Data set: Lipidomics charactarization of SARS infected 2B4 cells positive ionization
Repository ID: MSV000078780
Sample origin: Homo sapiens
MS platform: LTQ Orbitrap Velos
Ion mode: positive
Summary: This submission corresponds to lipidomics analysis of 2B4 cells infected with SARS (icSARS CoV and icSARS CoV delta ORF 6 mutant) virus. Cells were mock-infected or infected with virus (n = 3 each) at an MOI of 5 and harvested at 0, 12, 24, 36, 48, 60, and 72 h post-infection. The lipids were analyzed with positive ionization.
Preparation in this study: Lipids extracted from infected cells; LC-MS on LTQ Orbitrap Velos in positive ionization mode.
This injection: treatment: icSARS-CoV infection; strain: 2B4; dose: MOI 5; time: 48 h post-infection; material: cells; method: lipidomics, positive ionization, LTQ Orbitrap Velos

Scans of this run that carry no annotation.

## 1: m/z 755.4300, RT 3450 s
153.2024	2
195.2368	1
235.2155	1
249.2573	2
252.2151	2
263.3083	1
340.0659	16
341.0278	7
342.0711	11
361.3785	39
362.4485	19
363.3676	28
378.1252	1
379.3755	100
380.3825	55
381.3854	78
393.4749	2
394.4326	2
467.5115	2
613.6274	2
614.6960	5
619.6809	1
695.5978	3
696.7252	5
711.6058	6
712.7426	3
736.7687	1
738.4204	73

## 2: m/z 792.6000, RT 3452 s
184.0214	54
184.9361	4
186.0860	2
264.3055	5
406.3360	2
463.1227	1
493.4139	2
521.4941	6
526.4375	2
549.5789	2
552.5005	2
605.5443	9
606.5821	14
607.5925	83
608.3422	3
612.7222	6
630.7018	5
645.6998	2
646.7449	4
651.5781	100
652.5024	2
667.7485	1
668.7184	5
732.5517	2
733.5721	15
749.6782	2
762.6599	2
774.5655	5

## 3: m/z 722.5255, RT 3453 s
184.0278	92
185.0795	24
186.0142	10
266.2687	2
359.2456	28
362.3331	4
364.2485	100
365.1339	2
451.4617	2
537.5460	4
579.5027	2
580.5345	2
581.5021	6
582.4511	4
594.4280	1
595.4935	5
596.4147	10
598.5271	3
661.3898	3
662.5446	4
663.5974	9
679.5196	8
686.6304	2
687.6351	2
692.1345	3
704.5685	31
705.5060	38
714.0491	2

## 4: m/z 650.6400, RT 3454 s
264.2150	1
265.2141	2
266.2549	2
282.2494	1
284.3348	1
293.2592	1
312.3719	1
341.2759	5
384.4119	2
385.3521	2
619.5362	2
620.6855	6
630.6671	1
631.6628	10
632.6664	100
633.6402	5

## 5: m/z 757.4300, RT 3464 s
146.0712	4
146.9817	32
161.8616	5
171.8645	5
182.2041	4
184.0730	100
185.0767	15
187.1257	4
335.9522	5
396.8184	5
427.2292	5
468.4954	4
475.7522	5
612.0126	5
652.4124	5
716.2247	5
745.2982	4

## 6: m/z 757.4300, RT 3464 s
184.0090	20
342.0717	14
342.9164	6
362.3688	15
363.3749	30
364.3398	6
379.4133	25
380.3993	56
381.3801	100
382.4019	19
383.3876	12
390.3065	7
391.2886	7
392.3259	5
420.4348	5
573.5364	7
574.5941	6
603.6063	7
616.6385	6
633.5721	7
697.5035	60
698.5005	32
713.5555	10
714.7027	4
738.5879	5
739.8511	28
740.4912	50
748.9996	5

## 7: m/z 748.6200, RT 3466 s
184.0073	100
184.9604	8
186.0102	2
266.1973	1
364.2503	34
385.2510	14
390.2781	2
391.4549	2
510.4739	1
563.5551	3
605.5790	2
606.5607	2
607.6092	17
705.5359	2
713.5316	1
730.5301	7

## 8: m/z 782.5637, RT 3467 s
184.0074	22
363.3574	1
390.2831	1
391.2970	2
392.2669	5
393.2883	1
420.2752	6
421.3036	1
509.5201	2
523.5262	1
526.3597	1
537.5851	1
599.5254	18
602.6544	2
620.6729	2
627.5391	2
641.5901	10
657.7392	1
723.5109	100
724.5845	2
738.5281	2
739.6219	5
764.7446	3
765.4968	1

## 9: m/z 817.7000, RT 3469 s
184.0181	100
185.0062	28
186.0412	8
632.5879	2
798.7681	11
799.7613	27
800.5974	1

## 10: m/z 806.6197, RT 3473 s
184.0253	100
185.0268	20
186.0303	11
361.2462	4
387.2786	17
392.3109	7
415.4239	5
418.3298	4
420.3431	43
421.3660	4
446.3585	18
448.4188	4
535.5554	11
563.5292	3
606.6533	5
607.6206	17
621.5588	5
623.5692	6
665.6511	25
681.8237	10
682.7303	9
683.6860	4
719.5732	6
747.6155	26
763.7194	24
788.0532	7
788.7314	16
789.6751	4

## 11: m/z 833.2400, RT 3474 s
91.0574	4
149.0447	22
167.0550	7
184.0732	100
185.0765	4
221.0839	24
222.0845	8
225.0417	9
226.0411	3
239.0948	14
240.0952	3
281.0509	16
282.0509	7
285.0096	16
286.0084	10
299.0612	32
300.0621	11
341.0177	5
342.0168	4
344.9760	6
345.9763	3
355.0694	54
356.0701	38
359.0271	13
360.0285	10
415.0371	8
416.0368	8
419.9907	3

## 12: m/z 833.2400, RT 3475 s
184.0605	14
221.0431	6
222.0496	3
265.0261	2
266.9731	11
267.9720	4
281.0473	25
282.0299	14
283.0192	2
284.9292	2
341.0435	6
342.0234	4
355.0617	100
356.0850	78
415.0853	3
416.0242	2
429.1012	9
430.0985	11
448.4009	3
503.1556	12
504.1447	16
577.2500	2
578.2031	5
670.7345	2
773.7110	2
774.6747	2
815.6252	3
816.3808	6

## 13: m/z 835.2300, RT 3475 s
125.0001	3
149.0444	9
167.0553	4
184.0731	100
185.0764	8
207.9969	3
221.0835	9
222.0840	5
223.0800	4
225.0426	5
239.0942	6
281.0511	5
282.0509	5
283.0491	3
285.0092	5
286.0117	4
287.0050	3
299.0610	10
300.0624	7
301.0593	5
355.0700	15
356.0702	16
357.0665	12
358.0674	7
359.0265	4
360.0264	3
361.0284	3
417.0322	4

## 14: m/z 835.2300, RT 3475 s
184.0298	46
266.9608	14
267.9836	9
269.0122	9
281.0440	28
282.0210	25
283.0311	27
355.0570	100
356.0776	99
357.0704	99
358.0614	54
361.2509	12
387.3813	9
430.0817	12
431.0943	13
432.0624	9
448.3994	25
474.4038	79
475.4188	20
504.1544	16
505.1412	22
506.1210	18
649.6252	13
747.5383	23
748.5253	12
776.6409	26
816.7990	13
817.9433	20

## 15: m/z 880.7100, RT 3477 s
184.0221	100
185.0159	16
186.0383	3
283.0164	2
287.0143	3
551.5933	1
579.5714	5
592.5659	3
593.5547	2
599.6723	1
607.6592	2
621.6047	7
697.7376	3
737.8478	2
738.6888	3
739.7156	21
740.8314	1
749.7419	4
793.5321	6
794.5962	1
795.6644	2
798.6582	13
803.6208	2
812.7979	1
821.7664	8
837.7643	2
862.6396	5
863.5450	8

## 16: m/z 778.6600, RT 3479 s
124.9995	1
146.9816	12
184.0731	100
185.0768	23
186.0776	8
371.0455	3
614.6218	3
632.6334	1
654.6146	71

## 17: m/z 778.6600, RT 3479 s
184.0148	29
185.0047	7
185.9971	2
371.0329	3
372.0442	1
387.2902	8
390.3100	2
392.2755	21
393.2169	2
418.3251	1
632.8156	1
637.5923	4
654.6807	100
655.7030	2
743.6606	2
760.6260	4

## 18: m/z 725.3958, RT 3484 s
203.0871	1
207.1876	3
333.3027	16
339.9762	12
351.3475	68
361.2668	25
362.2494	27
364.2799	100
365.2573	78
366.1955	1
542.6306	1
584.6426	3
591.2216	3
600.6853	2
601.6160	14
605.7270	2
609.8790	1
613.4745	1
627.5725	10
651.6572	1
665.8261	2
666.5355	51
669.6069	11
681.6407	4
682.5756	10
706.4108	2
707.6162	45
708.4261	35

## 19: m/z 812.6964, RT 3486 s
95.0851	1
96.9518	1
105.0330	1
125.0004	2
146.9820	1
184.0731	100
185.0766	5
186.0761	2
187.8831	1
207.9975	12
245.9853	1
252.2671	1
263.1398	1
264.2680	18
265.2715	6
296.8764	1
298.3326	1
341.3052	7
442.0137	1
450.0318	1
520.7158	1
574.1385	1
605.5449	2
627.5331	4
630.0119	1
650.6445	9
700.4204	2
773.3401	1

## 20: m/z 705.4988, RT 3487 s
184.0730	59
185.0767	2
327.0775	54
453.2181	100
579.3585	100
705.4993	51

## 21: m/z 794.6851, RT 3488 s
95.0854	1
124.9997	2
184.0731	34
252.2682	12
264.2683	100
266.2840	1
282.2788	11
292.2995	3
368.3881	3
616.6384	2

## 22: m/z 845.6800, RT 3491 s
184.0126	100
184.9844	15
185.9826	3
505.3147	1
506.3008	2
507.2823	2
563.6072	1
585.5740	3
660.6617	9
683.8179	1
785.7235	4
786.6607	4
787.6077	1
826.9074	5
827.7806	8

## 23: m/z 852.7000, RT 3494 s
91.0544	2
95.0856	2
104.1071	1
105.0699	1
109.1012	1
119.0855	2
124.9999	5
133.1012	1
184.0733	100
185.0772	2
425.3983	4
486.3401	3
690.6354	1
852.6899	78

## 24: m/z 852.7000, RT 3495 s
184.0086	7
425.4237	2
711.6733	100
712.4054	4
792.7378	1

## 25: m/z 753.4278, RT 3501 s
277.3052	1
339.9736	16
361.3665	30
362.3480	2
379.3646	100
392.2646	4
393.3264	3
734.8194	2
736.3411	42

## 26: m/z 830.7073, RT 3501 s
108.0033	1
120.9712	2
178.0640	2
184.0731	100
185.0768	15
186.0779	6
228.2828	2
266.2834	7
284.2951	11
313.2880	2
331.3944	2
370.3625	1
384.3808	5
434.2018	2
484.7927	2
632.6343	5
650.6437	61
749.0840	2

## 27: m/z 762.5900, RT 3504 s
184.0104	100
184.9993	22
186.0051	8
378.3078	2
577.5581	17
621.6298	2
744.6369	1

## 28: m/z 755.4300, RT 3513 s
184.0874	3
339.9755	12
341.0732	10
342.0966	18
361.4005	32
363.4098	21
364.3426	7
379.4313	100
380.4555	59
381.4145	77
392.2469	14
393.3357	12
481.5211	3
531.6316	3
571.7062	4
572.5733	5
613.6197	2
614.6201	22
615.4900	4
681.4270	3
695.5672	21
696.5580	40
698.6085	4
699.5753	5
711.7212	8
718.8677	5
737.6208	44
738.5289	62

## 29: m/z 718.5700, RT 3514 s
184.0234	100
184.8905	3
453.2170	2
467.2976	1
478.3398	5
480.4547	1
577.5659	46
579.3813	10
592.4718	1
593.4180	21
594.3785	1
700.7490	2
701.6761	2

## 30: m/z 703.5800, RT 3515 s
184.0023	100
339.2495	6
340.2679	6
364.2711	22
365.2645	20
390.3680	1
497.3122	6
498.2674	1
577.4238	2
605.4667	1
685.6025	23
686.5622	1
